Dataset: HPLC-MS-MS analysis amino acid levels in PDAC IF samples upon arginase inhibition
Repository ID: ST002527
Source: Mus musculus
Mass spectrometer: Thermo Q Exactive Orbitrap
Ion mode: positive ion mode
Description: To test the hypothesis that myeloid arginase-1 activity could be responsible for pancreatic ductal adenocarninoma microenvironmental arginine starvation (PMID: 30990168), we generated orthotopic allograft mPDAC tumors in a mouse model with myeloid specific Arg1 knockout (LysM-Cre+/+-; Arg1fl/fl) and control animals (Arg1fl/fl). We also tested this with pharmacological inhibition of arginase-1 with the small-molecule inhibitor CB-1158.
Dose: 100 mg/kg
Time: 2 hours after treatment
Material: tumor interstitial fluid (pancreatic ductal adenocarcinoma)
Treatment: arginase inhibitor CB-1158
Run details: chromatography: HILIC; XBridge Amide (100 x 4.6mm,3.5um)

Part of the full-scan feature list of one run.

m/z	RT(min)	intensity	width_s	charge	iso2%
139.9145	0.12	1.4e5	11	-	-
116.0705	0.90	6.6e5	68	-	-
121.9743	1.11	5.2e4	20	-	-
84.0573	1.47	6.8e4	9	-	-
146.0187	1.91	1.8e5	194	-	-
116.0705	2.04	6.4e5	11	-	-
116.0705	2.40	6.6e5	31	-	-
110.0712	2.40	6.0e4	127	-	-
96.0555	2.40	5.7e4	53	-	-
111.0664	2.40	5.4e4	133	-	-
126.0773	2.40	4.0e4	22	-	-
112.0617	2.43	4.2e4	47	-	-
134.0711	2.64	4.7e4	121	-	-
125.0820	2.64	4.6e4	57	-	-
127.0726	2.64	3.8e4	19	-	-
116.0705	2.79	6.6e5	30	-	-
234.1849	3.26	1.8e5	14	1	-
491.2913	3.26	5.3e4	9	-	-
492.3241	3.34	8.6e4	11	1	-
483.6458	3.39	4.0e4	12	3	-
385.2733	3.44	4.9e4	13	1	-
371.3149	3.46	5.3e4	12	-	-
463.3311	3.49	4.0e5	10	1	-
462.1460	3.49	3.9e5	19	1	18
429.3721	3.49	3.6e5	12	-	-
436.3268	3.49	9.8e4	6	-	-
444.2978	3.49	8.9e4	13	-	-
361.2732	3.49	8.1e4	13	1	-
458.4461	3.49	5.5e4	7	-	-
445.1193	3.49	4.9e4	12	-	-
490.3443	3.49	4.9e4	10	-	-
372.2410	3.49	3.7e4	7	-	-
430.2823	3.49	3.7e4	6	-	-
388.1275	3.49	3.6e4	6	-	-
443.3048	3.49	3.3e4	6	-	-
421.2844	3.51	4.4e5	10	1	-
263.1275	3.51	2.7e5	23	1	-
480.1565	3.51	1.9e5	11	-	-
488.3936	3.51	1.4e5	10	1	-
420.3315	3.51	1.3e5	10	-	-
337.2733	3.51	1.2e5	21	-	-
488.3241	3.51	1.1e5	11	-	-
371.1007	3.51	1.1e5	13	1	-
463.1295	3.51	1.0e5	11	1	26
419.3150	3.51	9.0e4	19	-	-
464.3131	3.51	8.4e4	9	-	-
436.2816	3.51	8.2e4	7	-	-
486.4510	3.51	6.0e4	10	-	-
482.1536	3.51	5.2e4	7	-	-
445.6351	3.51	4.9e4	7	3	-
480.4021	3.51	4.2e4	6	-	-
223.0635	3.51	3.8e4	9	-	-
411.1802	3.51	3.7e4	7	-	-
442.2887	3.51	3.3e4	6	-	-
209.1534	3.53	6.0e5	8	1	-
366.3725	3.53	2.7e5	9	1	-
416.2670	3.53	2.6e5	11	1	-
369.3513	3.53	2.2e5	11	1	-
209.1772	3.53	2.2e5	8	-	-
163.1479	3.53	2.1e5	13	-	-
346.3311	3.53	2.0e5	28	1	-
245.1745	3.53	1.4e5	7	-	-
272.2218	3.53	1.4e5	9	-	-
365.2216	3.53	1.3e5	8	-	-
211.1690	3.53	1.3e5	8	-	-
227.1639	3.53	1.2e5	7	-	-
340.3571	3.53	1.1e5	9	-	-
379.2372	3.53	9.9e4	13	-	-
431.3353	3.53	9.0e4	9	-	-
474.3783	3.53	7.3e4	9	-	-
403.2318	3.53	6.6e4	9	-	-
237.1846	3.53	5.8e4	7	-	-
172.1153	3.53	4.9e4	10	-	-
81.0699	3.53	4.8e4	6	-	-
424.2816	3.56	4.8e5	7	1	-
460.2930	3.56	3.2e5	11	-	-
198.1850	3.56	3.0e5	8	-	-
355.3678	3.56	2.9e5	8	1	-
173.1324	3.56	2.8e5	8	-	-
386.3259	3.56	2.6e5	10	-	-
444.3789	3.56	2.3e5	10	-	-
208.1694	3.56	2.1e5	8	-	-
191.1428	3.56	2.1e5	8	-	-
360.1801	3.56	1.8e5	15	-	-
408.3073	3.56	1.7e5	8	-	-
455.2530	3.56	1.5e5	8	-	-
181.1585	3.56	1.4e5	8	-	-
163.0751	3.56	1.3e5	22	-	-
175.1479	3.56	7.1e4	7	-	-
95.0855	3.56	6.5e4	6	-	-
334.3102	3.56	6.3e4	7	-	-
149.1324	3.56	5.0e4	10	-	-
397.3302	3.56	4.9e4	8	-	-
440.4085	3.56	4.9e4	7	-	-
496.3750	3.56	3.8e4	9	-	-
457.3030	3.58	6.7e5	15	1	-
336.3257	3.58	6.5e5	11	1	-
446.3831	3.58	6.5e5	15	1	-
427.2349	3.58	6.3e5	10	1	-
397.2706	3.58	3.6e5	7	-	-
422.3109	3.58	3.3e5	11	-	-
381.2969	3.58	3.2e5	7	-	-
457.2447	3.58	2.7e5	7	-	-
413.1951	3.58	2.4e5	21	-	-
460.2318	3.58	2.0e5	10	-	-
485.2885	3.58	1.7e5	13	-	-
435.1565	3.58	1.5e5	14	-	-
467.3123	3.58	1.4e5	7	-	-
412.3898	3.58	1.4e5	8	-	-
381.3150	3.58	1.3e5	15	-	-
411.3461	3.58	1.3e5	10	-	-
437.1497	3.58	1.2e5	7	-	-
343.1535	3.58	1.2e5	11	-	-
364.3419	3.58	1.1e5	8	-	-
422.1853	3.58	9.8e4	5	-	-
481.1583	3.58	8.6e4	11	-	-
443.2058	3.58	8.1e4	6	-	-
200.1643	3.58	7.3e4	7	-	-
460.3625	3.58	6.6e4	9	-	-
469.2909	3.58	6.1e4	5	-	-
416.3729	3.58	6.0e4	8	-	-
115.0752	3.58	5.9e4	10	-	-
451.3385	3.58	5.8e4	8	-	-
402.3565	3.58	5.7e4	6	-	-
423.3355	3.58	4.8e4	9	-	-
369.1818	3.60	6.0e5	11	1	-
407.1378	3.60	3.6e5	10	1	-
421.2319	3.60	3.0e5	11	-	-
383.3151	3.60	2.8e5	12	-	-
439.2808	3.60	2.7e5	10	-	-
410.3733	3.60	2.3e5	10	-	-
368.3154	3.60	2.2e5	15	-	-
391.1643	3.60	1.8e5	7	-	-
430.2220	3.60	1.8e5	17	-	-
390.2784	3.60	1.8e5	12	-	-
326.3048	3.60	1.7e5	10	-	-
392.2917	3.60	1.6e5	8	-	-
452.3362	3.60	1.6e5	8	-	-
448.3626	3.60	1.5e5	19	-	-
332.1488	3.60	1.5e5	17	-	-
81.9877	3.60	1.3e5	24	-	-
409.2801	3.60	1.3e5	17	-	-
328.3203	3.60	1.3e5	11	-	-
149.0595	3.60	1.1e5	29	-	-
392.2537	3.60	1.1e5	8	-	-
466.4088	3.60	1.0e5	5	-	-
267.2680	3.60	8.9e4	14	-	-
394.3523	3.63	2.2e5	11	-	-
494.2061	3.63	1.9e5	8	-	-
243.1013	3.63	1.5e5	15	-	-
330.1461	3.63	1.5e5	11	-	-
388.3414	3.63	1.4e5	11	-	-
407.3004	3.63	1.0e5	14	-	-
315.1223	3.63	7.4e4	8	-	-
474.4140	3.65	3.7e5	12	1	-
401.3251	3.65	3.4e5	10	-	-
253.2524	3.65	3.3e5	8	-	-
340.0844	3.65	3.0e5	12	-	-
478.3732	3.65	2.5e5	12	-	-
336.3104	3.65	2.0e5	17	-	-
414.9060	3.65	1.8e5	18	-	-
413.2292	3.65	1.6e5	13	-	-
462.3530	3.65	1.5e5	14	2	-
98.3200	3.65	1.3e5	10	-	-
236.2217	3.65	1.3e5	15	-	-
487.3597	3.65	1.2e5	10	-	-
458.3463	3.65	1.1e5	6	-	-
375.2067	3.65	8.4e4	6	-	-
331.2838	3.67	7.4e5	15	1	-
299.2575	3.67	6.4e5	11	1	-
438.3781	3.67	3.0e5	14	-	-
424.3621	3.67	2.4e5	12	-	-
113.2902	3.67	2.3e5	17	-	-
380.3368	3.67	2.2e5	18	-	-
165.0755	3.67	2.2e5	15	-	-
484.3649	3.67	2.2e5	11	-	-
489.3174	3.67	2.1e5	11	-	-
429.2266	3.67	1.9e5	10	-	-
376.3039	3.67	1.8e5	11	-	-
459.3068	3.67	1.7e5	12	-	-
91.0541	3.67	1.7e5	10	-	-
423.3080	3.67	1.5e5	10	-	-
460.2685	3.67	1.4e5	15	-	-
350.3261	3.67	1.3e5	18	-	-
429.3560	3.67	1.3e5	15	-	-
403.3412	3.67	1.2e5	12	-	-
473.3204	3.67	1.1e5	10	-	-
133.1010	3.67	1.1e5	8	-	-
453.5075	3.67	1.0e5	10	-	-
145.0493	3.67	8.8e4	8	-	-
351.2429	3.67	8.4e4	11	-	-
263.2365	3.67	7.5e4	8	-	-
219.1948	3.67	7.4e4	6	-	-
123.1167	3.67	7.3e4	14	-	-
108.0579	3.70	6.0e5	12	-	-
133.0645	3.70	6.0e5	17	-	-
341.3044	3.70	5.9e5	19	1	-
103.8014	3.70	5.0e5	14	-	-
482.4043	3.70	4.1e5	10	1	-
397.2922	3.70	4.0e5	14	-	-
118.0649	3.70	3.8e5	17	-	-
370.3312	3.70	2.9e5	12	-	-
265.2523	3.70	2.8e5	10	-	-
132.0806	3.70	2.4e5	15	-	-
176.1068	3.70	2.3e5	17	-	-
344.3155	3.70	2.0e5	14	-	-
388.3046	3.70	1.9e5	10	-	-
127.0388	3.70	1.8e5	8	-	-
300.2892	3.70	1.8e5	10	-	-
108.3087	3.70	1.7e5	12	-	-
134.0963	3.70	1.5e5	15	-	-
97.5789	3.70	1.2e5	11	-	-
313.1193	3.70	1.2e5	10	-	-
69.0319	3.70	1.1e5	10	-	-
378.3474	3.70	1.0e5	11	-	-
324.2891	3.70	9.4e4	10	-	-
173.0958	3.70	6.9e4	10	-	-
85.0269	3.70	6.7e4	8	-	-
400.3783	3.72	6.1e5	12	1	-
431.9198	3.72	3.0e5	15	-	-
436.3996	3.72	2.9e5	11	-	-
67.0417	3.72	2.7e5	28	-	-
468.3892	3.72	2.7e5	15	1	-
117.0697	3.72	2.4e5	14	-	-
279.1224	3.72	2.1e5	17	-	-
353.2680	3.72	1.6e5	14	-	-
425.2294	3.72	1.5e5	13	-	-
104.0522	3.72	1.4e5	15	-	-
396.3308	3.72	1.2e5	10	-	-
118.3145	3.72	1.2e5	14	-	-
452.8222	3.72	1.1e5	12	-	-
308.2791	3.72	9.9e4	13	-	-
383.2186	3.74	7.7e5	11	1	-
415.2479	3.74	7.3e5	14	-	-
372.3468	3.74	6.3e5	13	1	-
119.0809	3.74	6.2e5	8	-	-
60.0446	3.74	4.9e5	15	-	-
428.0808	3.74	4.7e5	12	-	-
254.2112	3.74	4.2e5	11	-	-
339.2890	3.74	4.0e5	12	-	-
415.1654	3.74	3.3e5	15	-	-
432.2939	3.74	2.9e5	10	-	-
415.2643	3.74	2.9e5	12	-	-
432.5530	3.74	2.8e5	17	-	-
300.1519	3.74	2.4e5	11	-	-
107.0854	3.74	2.4e5	14	-	-
105.0696	3.74	2.4e5	8	-	-
147.0650	3.74	2.4e5	14	-	-
298.0832	3.74	2.4e5	10	-	-
313.2730	3.74	2.3e5	15	-	-
431.9126	3.74	2.2e5	14	-	-
446.2166	3.74	1.7e5	14	-	-
277.1069	3.74	1.6e5	15	-	-
426.3237	3.74	1.6e5	17	-	-
484.3833	3.74	1.6e5	8	-	-
458.2515	3.74	1.5e5	17	-	-
115.0541	3.74	1.3e5	10	-	-
482.2065	3.74	1.1e5	5	-	-
414.2849	3.74	1.0e5	13	-	-
440.3558	3.74	1.0e5	11	-	-
279.1133	3.74	1.0e5	8	-	-
491.3739	3.74	9.9e4	14	-	-
69.0328	3.74	9.5e4	8	-	-
298.2735	3.74	9.1e4	17	-	-
327.2525	3.76	7.0e5	11	1	-
267.1224	3.76	6.5e5	10	1	-
257.0569	3.76	5.8e5	11	-	-
356.3516	3.76	5.7e5	10	1	-
453.1919	3.76	5.0e5	14	-	-
405.3200	3.76	4.1e5	10	-	-
343.1873	3.76	3.8e5	10	-	-
434.3834	3.76	3.5e5	10	-	-
367.2449	3.76	3.2e5	14	-	-
384.7720	3.76	3.1e5	8	2	-
295.0126	3.76	3.0e5	11	-	-
308.2217	3.76	2.8e5	11	-	-
413.2668	3.76	2.8e5	14	-	-
149.0959	3.76	2.7e5	14	-	-
121.0646	3.76	2.4e5	13	-	-
413.3232	3.76	2.0e5	13	-	-
348.2735	3.76	1.7e5	8	-	-
279.0390	3.76	1.6e5	11	-	-
450.2007	3.76	1.6e5	10	-	-
369.1696	3.76	1.5e5	10	-	-
432.5622	3.76	1.5e5	12	-	-
477.3565	3.76	1.4e5	13	-	-
411.2860	3.76	1.4e5	11	-	-
437.3721	3.76	1.3e5	10	-	-
159.0803	3.76	1.2e5	11	-	-
242.2111	3.79	6.8e5	11	1	-
316.2842	3.79	4.2e5	11	-	-
427.3027	3.79	3.9e5	10	-	-
443.2765	3.79	3.9e5	10	-	-
239.1274	3.79	2.0e5	11	-	-
331.1296	3.79	1.5e5	11	-	-
299.2213	3.79	1.4e5	7	-	-
464.3577	3.79	1.3e5	8	-	-
429.1898	3.79	1.3e5	11	-	-
320.0652	3.79	1.3e5	7	-	-
441.8302	3.79	1.2e5	10	-	-
469.2186	3.79	1.0e5	7	-	-
131.0815	3.79	1.0e5	22	-	-
334.2585	3.79	9.9e4	11	-	-
313.2365	3.79	9.3e4	11	-	-
278.2089	3.79	5.9e4	7	-	-
315.1100	3.81	6.7e5	11	1	-
372.2926	3.81	4.2e5	10	-	-
485.3557	3.81	3.4e5	14	2	-
371.2789	3.81	3.4e5	12	-	-
229.1797	3.81	3.3e5	11	-	-
463.3418	3.81	3.1e5	10	2	-
268.2269	3.81	2.3e5	14	-	-
432.3659	3.81	2.1e5	11	-	-
227.2115	3.81	2.0e5	11	-	-
429.2964	3.81	1.6e5	17	-	-
485.1932	3.81	1.6e5	13	-	-
192.1380	3.81	1.6e5	10	-	-
229.1936	3.81	1.5e5	10	-	-
391.3405	3.81	1.5e5	7	-	-
129.0544	3.81	1.2e5	15	-	-
262.2011	3.81	1.2e5	24	-	-
294.1825	3.81	1.1e5	11	-	-
344.2612	3.83	7.4e5	7	1	-
469.1613	3.83	7.2e5	10	1	-
193.1585	3.83	6.1e5	11	1	-
418.1856	3.83	4.1e5	8	1	-
269.1282	3.83	3.6e5	10	-	-
175.1479	3.83	3.6e5	11	-	-
370.2771	3.83	3.0e5	7	-	-
403.1747	3.83	1.8e5	10	-	-
240.1955	3.83	1.5e5	10	-	-
410.2662	3.83	1.4e5	6	-	-
376.1744	3.83	1.4e5	8	-	-
401.1583	3.83	1.3e5	10	-	-
123.0803	3.83	1.1e5	7	-	-
482.2273	3.83	8.2e4	7	-	-
269.1745	3.83	6.8e4	11	-	-
439.1138	3.83	6.7e4	6	-	-
341.1717	3.83	6.6e4	7	-	-
236.1618	3.86	4.7e5	7	-	-
197.1534	3.86	2.5e5	9	-	-
329.1491	3.86	2.0e5	10	-	-
434.2069	3.86	1.5e5	10	-	-
215.1639	3.86	1.2e5	9	-	-
319.2261	3.86	1.1e5	7	-	-
441.1298	3.86	1.0e5	7	-	-
306.2271	3.86	8.9e4	8	-	-
427.3272	3.86	8.4e4	7	-	-
489.2582	3.86	8.4e4	6	-	-
252.1358	3.88	4.8e5	10	-	-
420.2011	3.88	3.9e5	10	1	-
272.2330	3.88	2.5e5	8	-	-
316.2113	3.88	2.1e5	10	-	-
179.1429	3.88	1.5e5	9	-	-
463.2661	3.88	1.4e5	9	-	-
283.1174	3.88	9.9e4	7	-	-
161.1323	3.88	9.2e4	11	-	-
304.2113	3.88	6.3e4	6	-	-
493.3342	3.88	5.6e4	7	-	-
166.0861	3.91	5.3e5	9	-	-
442.3364	3.91	3.6e5	9	1	-
200.1643	3.91	3.1e5	10	-	-
303.2315	3.91	2.0e5	7	-	-
347.1596	3.91	1.3e5	9	-	-
369.2742	3.91	1.3e5	10	-	-
456.3156	3.91	1.1e5	10	-	-
151.0864	3.91	1.1e5	9	-	-
254.2476	3.91	9.2e4	9	-	-
429.3137	3.91	8.3e4	6	-	-
292.2114	3.91	7.8e4	6	-	-
486.3603	3.91	7.2e4	9	-	-
412.2895	3.91	6.8e4	7	-	-
493.3509	3.91	6.7e4	6	-	-
449.3083	3.91	6.7e4	7	-	-
457.3244	3.91	5.6e4	10	-	-
324.2376	3.91	5.3e4	6	-	-
477.2451	3.91	4.3e4	6	-	-
244.1542	3.91	3.3e4	6	-	-
172.1330	3.93	2.4e5	28	-	-
384.2948	3.93	2.1e5	9	-	-
390.0709	3.93	1.5e5	9	-	-
240.2320	3.93	1.0e5	9	-	-
211.0963	3.93	7.6e4	13	-	-
255.1587	3.93	5.8e4	6	-	-
431.2663	3.93	3.7e4	7	-	-
393.3105	3.95	1.1e5	13	1	-
420.2868	3.95	6.3e4	7	-	-
325.2365	3.95	4.1e4	6	-	-
464.3132	3.95	3.6e4	10	-	-
184.0732	3.98	1.7e5	13	-	-
243.1828	3.98	1.1e5	10	-	-
472.3287	3.98	6.3e4	12	2	-
450.3159	3.98	5.7e4	9	-	-
245.1856	3.98	4.2e4	10	-	-
399.4106	4.00	1.7e5	9	1	-
124.9997	4.00	6.0e4	13	-	-
212.0915	4.00	3.8e4	16	-	-
100.0392	4.00	3.8e4	15	-	-
435.2938	4.00	3.3e4	8	-	-
90.0913	4.03	4.1e5	16	-	-
